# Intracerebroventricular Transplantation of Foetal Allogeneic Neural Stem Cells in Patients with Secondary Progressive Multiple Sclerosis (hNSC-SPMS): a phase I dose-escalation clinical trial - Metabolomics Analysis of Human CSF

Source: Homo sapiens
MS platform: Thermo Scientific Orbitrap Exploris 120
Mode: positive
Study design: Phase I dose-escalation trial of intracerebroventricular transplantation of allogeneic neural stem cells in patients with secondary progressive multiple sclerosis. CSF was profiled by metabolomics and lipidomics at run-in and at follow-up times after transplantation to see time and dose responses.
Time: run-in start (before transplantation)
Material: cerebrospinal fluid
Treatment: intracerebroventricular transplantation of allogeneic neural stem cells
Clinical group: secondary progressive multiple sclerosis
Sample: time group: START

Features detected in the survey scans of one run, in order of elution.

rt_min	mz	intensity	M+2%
3.81	77.500	2.5e5	-
3.81	115.515	2.5e5	-
3.81	211.011	2.4e5	-
3.81	208.015	2.4e5	-
3.81	133.975	2.2e5	-
3.81	113.528	2.2e5	-
3.81	160.970	2.1e5	-
3.81	130.978	1.8e5	-
3.81	432.290	1.7e5	-
3.81	535.171	1.6e5	-
3.81	313.894	7.2e5	-
3.81	116.517	5.7e5	-
3.81	117.960	5.4e5	-
3.81	183.982	4.6e5	-
3.81	112.517	4.5e5	-
3.81	72.991	4.5e5	-
3.81	104.009	4.3e5	-
3.81	129.536	3.8e5	-
3.81	317.889	3.7e5	-
3.81	261.465	3.6e5	-
3.81	148.969	3.5e5	-
3.81	143.997	3.4e5	-
3.81	120.026	3.3e5	-
3.81	68.495	3.1e5	-
3.81	96.004	3.0e5	-
3.81	419.766	3.0e5	-
3.81	425.774	3.0e5	-
3.81	412.777	2.7e5	-
3.81	169.006	2.5e5	-
3.81	133.032	2.4e5	-
3.81	335.913	2.3e5	-
3.81	702.214	1.6e5	-
3.81	91.028	1.4e5	-
3.82	115.517	6.6e5	-
3.82	224.012	6.6e5	-
3.82	162.984	5.9e5	-
3.82	346.901	5.9e5	-
3.82	215.008	5.5e5	-
3.82	132.955	5.4e5	-
3.82	157.974	5.4e5	-
3.82	296.038	5.3e5	-
3.82	348.899	4.5e5	-
3.82	315.890	4.5e5	-
3.82	175.492	4.4e5	-
3.82	333.047	4.1e5	-
3.82	122.525	4.1e5	-
3.82	125.954	4.0e5	-
3.82	344.904	3.8e5	-
3.82	164.981	3.4e5	-
3.82	69.994	3.2e5	-
3.82	134.954	3.2e5	-
3.82	155.987	3.2e5	-
3.82	217.007	3.0e5	-
3.82	123.523	3.0e5	-
3.82	186.000	2.8e5	-
3.82	177.981	2.2e5	-
3.82	73.989	2.2e5	-
3.82	406.758	2.2e5	-
3.82	197.001	1.9e5	-
3.82	400.766	1.9e5	-
3.82	117.523	1.7e5	-
3.82	188.000	6.6e5	-
3.82	174.983	4.8e5	-
3.82	103.011	4.5e5	-
3.82	201.991	3.7e5	-
3.82	128.951	3.0e5	-
3.82	166.980	2.8e5	-
3.82	131.023	2.6e5	-
3.82	125.964	2.3e5	-
3.82	313.929	2.3e5	-
3.82	119.515	2.3e5	-
3.82	166.991	2.2e5	-
3.82	222.032	2.1e5	-
3.82	105.963	2.0e5	-
3.82	84.081	2.0e5	-
3.82	384.325	1.8e5	-
3.82	248.649	1.6e5	-
3.82	611.169	1.6e5	-
3.82	124.523	1.5e5	-
3.82	813.685	1.4e5	-
3.83	433.799	3.6e5	-
3.83	96.961	3.1e5	-
3.83	95.004	3.0e5	-
3.83	297.036	2.8e5	-
3.83	105.009	2.5e5	-
3.83	193.504	2.4e5	-
3.83	556.173	2.3e5	-
3.83	427.298	1.9e5	-
3.83	127.979	1.9e5	-
3.83	407.346	1.5e5	-
3.83	200.996	4.5e5	-
3.83	122.964	3.9e5	-
3.83	181.996	3.6e5	-
3.83	667.177	3.5e5	-
3.83	117.015	2.9e5	-
3.83	239.237	2.8e5	-
3.83	77.001	2.7e5	-
3.83	168.999	2.2e5	-
3.83	164.994	2.1e5	-
3.83	224.992	1.4e5	-
3.83	441.812	1.2e5	-
3.83	520.139	5.7e5	-
3.83	107.020	5.2e5	-
3.83	117.530	4.6e5	-
3.83	125.530	4.0e5	-
3.83	131.022	2.8e5	-
3.83	100.932	2.3e5	-
3.83	110.033	2.3e5	-
3.83	117.027	2.1e5	-
3.83	70.013	1.9e5	-
3.83	224.067	1.5e5	-
3.83	369.352	1.1e5	-
3.84	98.016	3.7e5	-
3.84	555.177	3.6e5	-
3.84	129.979	2.4e5	-
3.84	119.514	1.9e5	-
3.84	196.994	1.8e5	-
3.84	259.029	3.1e5	-
3.84	251.935	2.4e5	-
3.84	90.510	1.7e5	-
3.85	593.158	6.2e5	-
3.85	537.150	2.5e5	-
3.85	83.060	2.1e5	-
3.85	69.494	1.8e5	-
3.85	69.495	1.5e5	-
3.85	89.002	1.5e5	-
3.85	535.171	1.3e5	-
3.85	149.988	6.4e5	-
3.85	172.006	6.3e5	-
3.85	105.016	4.7e5	-
3.85	143.959	4.0e5	-
3.85	150.014	3.1e5	-
3.85	407.820	3.1e5	-
3.85	137.038	2.8e5	-
3.85	161.494	2.3e5	-
3.85	184.989	1.9e5	-
3.85	140.981	1.6e5	-
3.85	282.279	1.3e5	-
3.85	114.961	1.1e5	-
3.86	173.030	6.0e5	-
3.86	139.041	3.8e5	-
3.86	141.995	3.0e5	-
3.86	107.518	3.0e5	-
3.86	165.983	2.9e5	-
3.86	224.989	2.7e5	-
3.86	203.081	2.4e5	-
3.86	67.996	1.9e5	-
3.86	78.500	1.7e5	-
3.86	96.011	1.5e5	-
3.86	594.158	2.8e5	-
3.86	429.089	2.8e5	-
3.86	273.097	1.6e5	-
3.86	123.040	1.4e5	-
3.86	221.994	1.3e5	-
3.86	575.105	1.0e5	-
3.86	536.167	9.9e4	-
3.87	114.967	6.6e5	-
3.87	108.023	4.0e5	-
3.87	456.168	2.8e5	-
3.87	234.634	2.3e5	-
3.87	119.517	2.2e5	-
3.87	249.593	1.8e5	-
3.87	261.890	1.5e5	-
3.87	102.055	1.0e5	-
3.87	150.996	2.5e5	-
3.87	96.515	2.1e5	-
3.87	300.921	1.9e5	-
3.87	595.156	1.9e5	-
3.87	117.025	1.7e5	-
3.87	272.230	1.3e5	-
3.88	97.969	2.2e5	-
3.88	160.006	2.1e5	-
3.88	249.939	2.1e5	-
3.88	341.924	1.1e5	-
3.88	190.071	1.7e5	-
3.88	113.518	1.5e5	-
3.88	174.128	1.3e5	-
3.88	331.915	1.2e5	-
3.88	521.136	3.8e5	-
3.88	98.016	2.6e5	-
3.88	669.175	1.0e5	-
3.89	193.989	2.4e5	-
3.89	891.445	4.3e5	-
3.89	890.246	2.5e5	-
3.90	318.887	4.4e5	-
3.90	891.512	4.3e5	-
3.90	890.446	3.4e5	-
3.90	955.192	3.3e5	-
3.90	862.727	1.6e5	-
3.90	277.860	1.5e5	-
3.90	247.468	1.4e5	-
3.90	110.542	1.0e5	-
3.90	174.953	5.2e5	-
3.90	835.856	3.9e5	-
3.90	954.049	3.3e5	-
3.90	834.857	3.2e5	-
3.90	785.807	2.6e5	-
3.90	835.045	2.3e5	-
3.90	131.930	1.7e5	-
3.90	165.994	1.6e5	-
3.90	535.171	1.4e5	-
3.90	213.983	1.3e5	-
3.91	955.121	3.6e5	-
3.91	835.669	3.4e5	-
3.91	836.231	3.0e5	-
3.91	835.920	3.0e5	-
3.91	891.781	2.5e5	-
3.91	786.747	2.4e5	-
3.91	786.807	2.3e5	-
3.91	138.480	1.9e5	-
3.91	953.833	3.1e5	-
3.91	954.120	2.8e5	-
3.91	110.009	1.4e5	-
3.91	835.231	1.3e5	-
3.92	955.048	3.3e5	-
3.92	955.406	3.0e5	-
3.92	785.865	2.6e5	-
3.92	101.012	1.1e5	-
3.92	955.264	4.5e5	-
3.92	891.379	3.1e5	-
3.92	835.794	3.0e5	-
3.92	890.648	2.2e5	-
3.92	108.015	2.2e5	-
3.92	114.518	1.5e5	-
3.92	203.086	1.3e5	-
3.92	199.029	1.2e5	-
3.92	834.982	4.4e5	-
3.92	181.996	3.3e5	-
3.92	785.924	1.8e5	-
3.92	953.763	1.5e5	-
3.92	157.988	1.3e5	-
3.93	891.579	2.9e5	-
3.93	282.910	2.3e5	-
3.93	147.984	1.2e5	-
3.94	890.379	4.1e5	-
3.94	954.978	2.7e5	-
3.94	115.522	9.9e4	-
3.94	340.285	9.1e4	-
3.94	786.923	1.7e5	-
3.94	891.780	1.6e5	-
3.94	83.038	9.3e4	-
3.94	107.518	9.2e4	-
3.94	127.972	8.5e4	-
3.94	562.130	8.4e4	-
3.95	891.848	2.8e5	-
3.95	786.807	1.6e5	-
3.95	887.577	7.5e4	-
3.95	836.044	2.3e5	-
3.95	955.551	1.2e5	-
3.95	190.071	8.8e4	-
3.96	891.647	3.3e5	-
3.96	786.748	1.5e5	-
3.96	247.468	1.2e5	-
3.96	78.999	8.7e4	-
3.96	165.994	1.1e5	-
3.96	575.106	9.4e4	-
3.97	890.714	2.0e5	-
3.97	953.905	1.6e5	-
3.97	113.528	8.0e4	-
3.97	160.964	6.2e4	-
3.97	835.733	2.8e5	-
3.97	140.068	1.7e5	-
3.97	954.192	1.6e5	-
3.97	139.041	1.0e5	-
3.97	113.029	9.2e4	-
3.97	131.930	7.9e4	-
3.97	117.025	7.6e4	-
3.97	557.174	7.4e4	-
3.97	334.046	7.1e4	-
3.97	248.148	7.0e4	-
3.97	84.081	1.1e5	-
3.97	247.943	8.1e4	-
3.97	703.215	6.8e4	-
3.97	224.012	6.4e4	-
3.98	891.913	1.8e5	-
3.98	890.312	1.2e5	-
3.98	249.957	8.4e4	-
3.98	113.517	2.1e5	-
3.98	835.170	1.2e5	-
3.99	94.003	1.0e5	-
3.99	953.978	1.7e5	-
3.99	110.542	1.1e5	-
3.99	890.581	1.1e5	-
3.99	140.951	6.8e4	-
3.99	385.347	6.2e4	-
4.00	166.991	8.1e4	-
4.00	80.050	6.9e4	-
4.00	145.035	3.0e5	-
4.00	93.004	2.4e5	-
4.00	101.011	1.0e5	-
4.00	610.185	8.0e4	-
4.01	83.536	1.2e5	-
4.01	743.041	6.5e4	-
4.01	112.520	3.7e5	-
4.01	98.016	1.1e5	-
4.01	955.407	8.7e4	-
4.01	267.268	5.2e4	-
4.01	75.100	6.2e4	-
4.02	113.517	1.6e5	-
4.02	538.150	8.6e4	-
4.02	221.035	8.3e4	-
4.02	336.910	4.8e4	-
4.02	649.125	4.3e4	-
4.03	101.011	6.7e4	-
4.03	537.167	5.1e4	-
4.03	102.010	1.3e5	-
4.03	954.120	7.7e4	-
4.04	786.687	1.6e5	-
4.04	161.970	8.5e4	-
4.04	139.041	6.6e4	-
4.04	224.992	5.1e4	-
4.04	430.089	4.6e4	-
4.04	130.050	4.4e4	-
4.04	187.097	4.1e4	-
4.05	113.528	8.0e4	-
4.05	120.025	6.3e4	-
4.05	142.991	5.4e4	-
4.05	183.982	3.9e4	-
4.05	163.991	5.5e4	-
4.05	786.632	4.8e4	-
4.06	193.977	5.9e4	-
4.06	68.993	6.3e5	-
4.06	114.519	6.0e4	-
4.06	92.504	5.9e4	-
4.06	357.067	5.1e4	-
4.06	115.964	4.4e5	-
4.06	132.066	4.0e4	-
4.07	741.196	5.9e4	-
4.07	343.248	5.8e4	-
4.07	612.169	6.0e4	-
4.07	217.998	5.1e4	-
4.07	191.983	4.0e4	-
4.08	188.978	4.2e4	-
4.08	103.009	7.1e4	-
4.08	120.526	5.8e4	-
4.08	261.465	5.4e4	-
4.09	299.913	7.3e4	-
4.09	111.522	5.7e5	-
4.09	201.984	6.6e4	-
4.09	156.102	4.2e4	-
4.10	98.016	6.9e4	-
4.10	143.997	5.0e4	-
4.10	95.003	4.3e4	-
4.10	197.992	6.7e4	-
4.10	300.555	4.1e4	-
4.10	200.991	5.7e4	-
4.10	467.125	4.7e4	-
4.10	537.166	4.3e4	-
4.11	173.989	1.1e5	-
4.11	154.044	4.5e4	-
4.11	117.935	4.3e4	-
4.11	68.993	5.3e5	-
4.12	156.991	3.3e5	-
4.12	147.971	9.5e4	-
4.12	99.515	7.1e4	-
4.12	183.102	4.8e4	-
4.12	153.127	4.2e4	-
4.12	122.019	4.1e4	-
4.12	174.977	4.6e4	-
4.13	242.983	7.7e4	-
4.13	294.863	5.3e4	-
4.14	187.959	6.0e4	-
4.14	74.060	4.5e4	-
4.14	159.962	8.2e4	-
4.15	169.998	6.5e4	-
4.15	670.175	5.1e4	-
4.15	343.248	4.8e4	-
4.15	120.026	4.9e4	-
4.15	160.006	4.0e4	-
4.16	704.212	5.3e4	-
4.16	68.993	4.6e5	-
4.17	200.991	4.9e4	-
4.17	77.001	4.1e4	-
4.17	112.021	4.0e4	-
4.17	162.984	4.0e4	-
4.17	102.553	5.4e4	-
4.18	227.983	1.1e5	-
4.18	296.538	5.7e4	-
4.18	125.536	4.5e4	-
4.19	108.023	4.1e4	-
4.19	98.016	6.3e4	-
4.19	156.976	4.5e4	-
4.20	112.520	1.5e5	-
4.20	101.012	6.6e4	-
4.20	187.959	4.2e4	-
4.20	172.996	4.0e4	-
4.22	116.962	5.9e4	-
4.22	156.102	4.1e4	-
4.22	160.964	4.1e4	-
4.22	115.964	3.3e5	-
4.22	119.029	6.7e4	-
4.22	283.227	3.9e4	-
4.23	98.016	5.1e4	-
4.23	234.947	4.3e4	-
4.23	584.205	4.2e4	-
4.23	158.165	4.3e4	-
4.24	342.308	5.0e4	-
4.24	113.030	4.7e4	-
4.25	187.959	4.2e4	-
4.26	200.991	4.6e4	-
